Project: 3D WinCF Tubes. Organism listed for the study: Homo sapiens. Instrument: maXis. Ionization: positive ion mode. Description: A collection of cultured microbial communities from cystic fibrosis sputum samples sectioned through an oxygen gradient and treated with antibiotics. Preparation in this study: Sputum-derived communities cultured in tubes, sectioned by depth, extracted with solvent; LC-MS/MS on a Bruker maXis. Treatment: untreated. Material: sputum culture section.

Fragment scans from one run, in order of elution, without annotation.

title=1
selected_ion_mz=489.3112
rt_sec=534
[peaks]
121.092 ... 58
185.065 ... 70
192.050 ... 49
209.202 ... 49
218.034 ... 62
255.184 ... 49
293.023 ... 56
330.893 ... 49
368.293 ... 69
489.311 ... 999
//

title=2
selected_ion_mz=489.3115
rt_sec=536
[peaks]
104.015 ... 61
129.973 ... 55
184.071 ... 64
202.053 ... 66
215.123 ... 59
235.098 ... 74
289.109 ... 59
339.156 ... 57
342.157 ... 62
489.313 ... 999
//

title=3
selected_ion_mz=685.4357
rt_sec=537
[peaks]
80.969 ... 52
132.101 ... 58
184.072 ... 188
302.214 ... 76
496.265 ... 73
549.472 ... 55
552.327 ... 58
628.399 ... 56
683.471 ... 54
685.436 ... 999
//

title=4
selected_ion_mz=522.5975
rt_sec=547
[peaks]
85.100 ... 40
111.039 ... 37
184.073 ... 42
185.075 ... 42
191.152 ... 44
275.209 ... 39
294.017 ... 39
479.328 ... 44
508.007 ... 39
522.598 ... 999
//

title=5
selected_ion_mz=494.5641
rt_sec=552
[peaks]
68.898 ... 114
79.054 ... 113
105.070 ... 93
176.087 ... 87
190.949 ... 120
296.118 ... 84
319.267 ... 104
323.179 ... 87
478.528 ... 96
494.564 ... 999
//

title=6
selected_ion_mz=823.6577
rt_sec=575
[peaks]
184.071 ... 333
423.324 ... 999
424.327 ... 342
425.337 ... 146
441.333 ... 164
639.500 ... 444
640.494 ... 206
641.519 ... 141
756.545 ... 191
763.482 ... 238
//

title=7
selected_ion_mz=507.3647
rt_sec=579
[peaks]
149.131 ... 342
216.147 ... 272
245.099 ... 289
252.931 ... 294
256.300 ... 473
257.243 ... 298
358.004 ... 254
409.225 ... 254
463.352 ... 403
507.368 ... 999
//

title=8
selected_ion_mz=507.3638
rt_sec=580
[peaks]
83.046 ... 545
86.095 ... 545
109.097 ... 553
110.069 ... 595
239.184 ... 570
282.305 ... 702
284.294 ... 892
466.918 ... 644
505.398 ... 999
507.367 ... 991
//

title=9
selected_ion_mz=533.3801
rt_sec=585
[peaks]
166.096 ... 199
298.270 ... 124
305.127 ... 116
417.340 ... 116
495.300 ... 999
495.387 ... 162
496.305 ... 309
515.210 ... 112
531.483 ... 126
533.378 ... 288
//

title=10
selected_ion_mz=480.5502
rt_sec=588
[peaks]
177.097 ... 117
184.071 ... 147
226.250 ... 115
242.285 ... 123
243.285 ... 119
265.020 ... 131
340.322 ... 115
411.320 ... 131
425.244 ... 109
480.549 ... 999
//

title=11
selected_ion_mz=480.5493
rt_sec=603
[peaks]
95.084 ... 143
124.997 ... 169
226.253 ... 172
301.333 ... 146
391.312 ... 172
419.302 ... 193
434.484 ... 150
436.425 ... 143
447.289 ... 146
480.550 ... 999
//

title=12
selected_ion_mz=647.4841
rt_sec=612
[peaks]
98.100 ... 127
142.093 ... 131
227.129 ... 154
264.265 ... 757
265.267 ... 288
282.274 ... 140
339.343 ... 133
644.228 ... 125
645.474 ... 140
647.484 ... 999
//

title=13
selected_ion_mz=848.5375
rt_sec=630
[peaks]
93.067 ... 197
184.071 ... 543
597.471 ... 218
708.471 ... 210
723.479 ... 459
724.491 ... 221
780.544 ... 999
781.556 ... 448
782.557 ... 407
783.572 ... 207
//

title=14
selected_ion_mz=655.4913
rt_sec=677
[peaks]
121.097 ... 114
147.010 ... 98
179.092 ... 96
209.099 ... 102
306.083 ... 103
319.229 ... 107
484.273 ... 107
523.469 ... 178
588.478 ... 96
655.494 ... 999
//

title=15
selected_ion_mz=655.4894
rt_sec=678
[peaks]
105.070 ... 106
121.107 ... 101
131.077 ... 98
176.072 ... 90
301.212 ... 94
302.217 ... 103
319.228 ... 94
523.481 ... 125
524.485 ... 133
655.490 ... 999
//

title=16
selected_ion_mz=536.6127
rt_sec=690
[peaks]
101.068 ... 149
254.282 ... 193
262.255 ... 300
264.261 ... 151
282.279 ... 433
282.312 ... 153
283.282 ... 214
284.330 ... 234
518.483 ... 147
536.608 ... 999
//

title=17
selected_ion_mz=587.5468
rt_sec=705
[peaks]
129.104 ... 95
132.892 ... 121
132.991 ... 122
178.023 ... 98
324.885 ... 93
427.159 ... 112
515.165 ... 104
524.246 ... 93
545.361 ... 104
587.543 ... 999
//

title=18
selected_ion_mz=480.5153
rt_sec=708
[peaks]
133.094 ... 66
176.063 ... 70
226.257 ... 157
228.228 ... 134
254.282 ... 110
255.292 ... 70
256.264 ... 175
257.266 ... 120
464.513 ... 68
480.517 ... 999
//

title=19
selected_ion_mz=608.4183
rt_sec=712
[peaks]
95.088 ... 161
167.938 ... 156
211.115 ... 223
293.922 ... 171
294.321 ... 158
300.150 ... 158
311.370 ... 176
323.252 ... 176
605.511 ... 244
608.416 ... 999
//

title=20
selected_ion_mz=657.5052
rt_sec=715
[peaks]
126.091 ... 93
183.139 ... 89
245.230 ... 80
299.266 ... 77
319.221 ... 135
321.241 ... 102
375.244 ... 78
505.448 ... 74
655.490 ... 83
657.504 ... 999
//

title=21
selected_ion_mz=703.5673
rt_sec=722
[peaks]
109.871 ... 139
120.965 ... 139
184.070 ... 999
185.076 ... 188
207.998 ... 147
223.064 ... 136
223.088 ... 130
244.113 ... 126
320.098 ... 143
357.057 ... 136
//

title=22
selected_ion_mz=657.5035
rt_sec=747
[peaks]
97.099 ... 190
112.080 ... 141
216.917 ... 440
301.019 ... 150
377.343 ... 160
408.771 ... 136
491.322 ... 136
546.437 ... 143
570.573 ... 146
657.505 ... 999
//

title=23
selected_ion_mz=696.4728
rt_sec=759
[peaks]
120.963 ... 90
264.237 ... 78
283.144 ... 67
300.305 ... 63
491.975 ... 60
560.499 ... 999
561.504 ... 447
562.502 ... 91
562.601 ... 62
694.622 ... 79
//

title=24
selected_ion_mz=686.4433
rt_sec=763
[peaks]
134.013 ... 143
195.105 ... 164
203.178 ... 134
221.129 ... 143
336.350 ... 139
504.312 ... 136
560.495 ... 999
561.508 ... 465
562.503 ... 238
683.594 ... 224
//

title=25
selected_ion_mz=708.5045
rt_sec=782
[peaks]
439.195 ... 301
495.263 ... 569
496.263 ... 624
551.321 ... 876
552.327 ... 461
607.388 ... 999
608.387 ... 596
609.380 ... 372
663.450 ... 685
664.448 ... 446
//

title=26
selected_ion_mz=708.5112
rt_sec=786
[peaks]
439.202 ... 169
495.265 ... 739
496.267 ... 321
551.326 ... 795
552.336 ... 419
607.390 ... 844
608.392 ... 405
609.392 ... 130
663.453 ... 999
664.458 ... 521
//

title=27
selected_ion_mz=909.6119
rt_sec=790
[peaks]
124.084 ... 418
125.089 ... 62
246.155 ... 58
247.164 ... 999
249.160 ... 110
283.017 ... 147
286.995 ... 50
781.563 ... 55
782.563 ... 52
907.521 ... 99
//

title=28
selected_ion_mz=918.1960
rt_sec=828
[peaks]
125.035 ... 854
162.042 ... 941
494.907 ... 869
550.903 ... 825
568.383 ... 840
721.835 ... 825
759.628 ... 956
776.303 ... 840
776.754 ... 999
793.977 ... 825
//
